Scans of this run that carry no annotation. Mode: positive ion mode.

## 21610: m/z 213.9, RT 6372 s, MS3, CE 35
{"peakList": {"168.0": 198, "172.7": 861, "183.9": 165, "190.9": 337, "195.8": 1000}}

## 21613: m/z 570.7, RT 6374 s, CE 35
{"peakList": {"311.3": 256, "428.2": 225, "496.8": 1000}}

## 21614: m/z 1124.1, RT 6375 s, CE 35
{"peakList": {"654.6": 1000}}

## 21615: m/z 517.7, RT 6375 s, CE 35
{"peakList": {"345.6": 1000}}

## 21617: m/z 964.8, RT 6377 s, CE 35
{"peakList": {"820.7": 1000}}

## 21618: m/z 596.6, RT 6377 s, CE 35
{"peakList": {"497.8": 259, "506.7": 559, "522.6": 1000, "524.3": 103, "538.8": 87, "539.9": 64}}

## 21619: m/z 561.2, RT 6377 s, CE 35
{"peakList": {"216.7": 118, "226.4": 237, "543.7": 1000}}

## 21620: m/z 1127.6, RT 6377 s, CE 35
{"peakList": {"945.7": 449, "1075.5": 1000}}

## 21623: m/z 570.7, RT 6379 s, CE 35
{"peakList": {"481.1": 461, "497.0": 1000, "512.9": 535, "526.7": 478, "539.2": 897, "549.6": 909}}

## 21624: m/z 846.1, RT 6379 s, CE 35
{"peakList": {"733.5": 359, "777.6": 1000}}

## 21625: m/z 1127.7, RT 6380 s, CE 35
{"peakList": {"633.8": 92, "744.9": 204, "1064.7": 1000}}

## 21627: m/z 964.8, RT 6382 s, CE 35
{"peakList": {"368.9": 583, "382.8": 1000, "723.0": 112}}

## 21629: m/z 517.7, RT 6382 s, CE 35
{"peakList": {"190.8": 469, "363.7": 985, "430.7": 1000}}

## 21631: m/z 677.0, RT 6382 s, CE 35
{"peakList": {"201.9": 86, "496.6": 173, "591.8": 404, "613.6": 907, "636.4": 339, "648.2": 571, "660.9": 1000}}

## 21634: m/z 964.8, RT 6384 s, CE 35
{"peakList": {"589.8": 1000, "609.2": 773}}

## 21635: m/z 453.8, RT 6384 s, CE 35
{"peakList": {"390.2": 1000}}

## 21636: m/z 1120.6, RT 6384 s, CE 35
{"peakList": {"551.0": 1000, "907.9": 271}}

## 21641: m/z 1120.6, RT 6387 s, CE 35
{"peakList": {"698.6": 97, "955.2": 1000}}

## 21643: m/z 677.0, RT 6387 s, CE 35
{"peakList": {"223.8": 1000}}

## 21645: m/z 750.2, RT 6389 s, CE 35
{"peakList": {"345.4": 1000}}

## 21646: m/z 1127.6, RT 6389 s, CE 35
{"peakList": {"382.3": 1000}}

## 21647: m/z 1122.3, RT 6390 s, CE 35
{"peakList": {"584.6": 1000, "896.3": 390}}

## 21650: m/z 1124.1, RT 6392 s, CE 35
{"peakList": {"344.9": 1000, "480.9": 114, "892.5": 241}}

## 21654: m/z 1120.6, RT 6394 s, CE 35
{"peakList": {"702.2": 1000}}

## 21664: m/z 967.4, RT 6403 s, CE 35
{"peakList": {"509.6": 1000, "605.0": 318, "621.0": 217, "623.7": 107}}

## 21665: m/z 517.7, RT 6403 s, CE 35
{"peakList": {"225.7": 281, "369.1": 1000, "502.0": 460}}

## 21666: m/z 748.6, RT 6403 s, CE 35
{"peakList": {"253.0": 1000, "559.2": 853}}

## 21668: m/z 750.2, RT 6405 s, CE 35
{"peakList": {"306.5": 1000, "641.5": 523}}

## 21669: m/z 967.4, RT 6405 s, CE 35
{"peakList": {"324.9": 1000, "749.0": 465}}

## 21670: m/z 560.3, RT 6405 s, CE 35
{"peakList": {"223.4": 1000}}

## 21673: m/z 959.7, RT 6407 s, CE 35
{"peakList": {"341.2": 436, "424.8": 1000}}

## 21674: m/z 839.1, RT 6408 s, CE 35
{"peakList": {"225.9": 1000, "611.1": 761}}

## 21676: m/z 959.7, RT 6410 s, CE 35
{"peakList": {"446.9": 368, "896.6": 1000}}

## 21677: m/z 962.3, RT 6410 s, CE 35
{"peakList": {"567.0": 53, "696.1": 1000, "894.0": 481}}

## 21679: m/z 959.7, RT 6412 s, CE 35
{"peakList": {"416.6": 954, "636.0": 1000}}

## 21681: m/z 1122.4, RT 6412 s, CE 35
{"peakList": {"330.3": 1000}}

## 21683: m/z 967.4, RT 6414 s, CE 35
{"peakList": {"390.8": 1000}}

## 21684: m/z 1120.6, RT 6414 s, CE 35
{"peakList": {"1067.6": 1000}}

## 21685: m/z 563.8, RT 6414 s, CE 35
{"peakList": {"537.8": 1000}}

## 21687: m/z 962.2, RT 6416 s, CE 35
{"peakList": {"384.6": 625, "667.2": 1000}}

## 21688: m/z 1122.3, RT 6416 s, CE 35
{"peakList": {"338.2": 535, "344.6": 1000, "603.6": 276}}

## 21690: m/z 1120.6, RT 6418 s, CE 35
{"peakList": {"793.1": 1000}}

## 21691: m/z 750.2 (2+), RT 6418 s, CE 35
{"peakList": {"691.1": 1000, "1090.2": 536, "1496.1": 283}}

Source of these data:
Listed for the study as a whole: food metagenome, blank sample
Instrument: LTQ-FT (Thermo Fisher Scientific)
Sample: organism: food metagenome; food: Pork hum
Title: Untargeted metabolome analysis of foods using LC-MS (1)
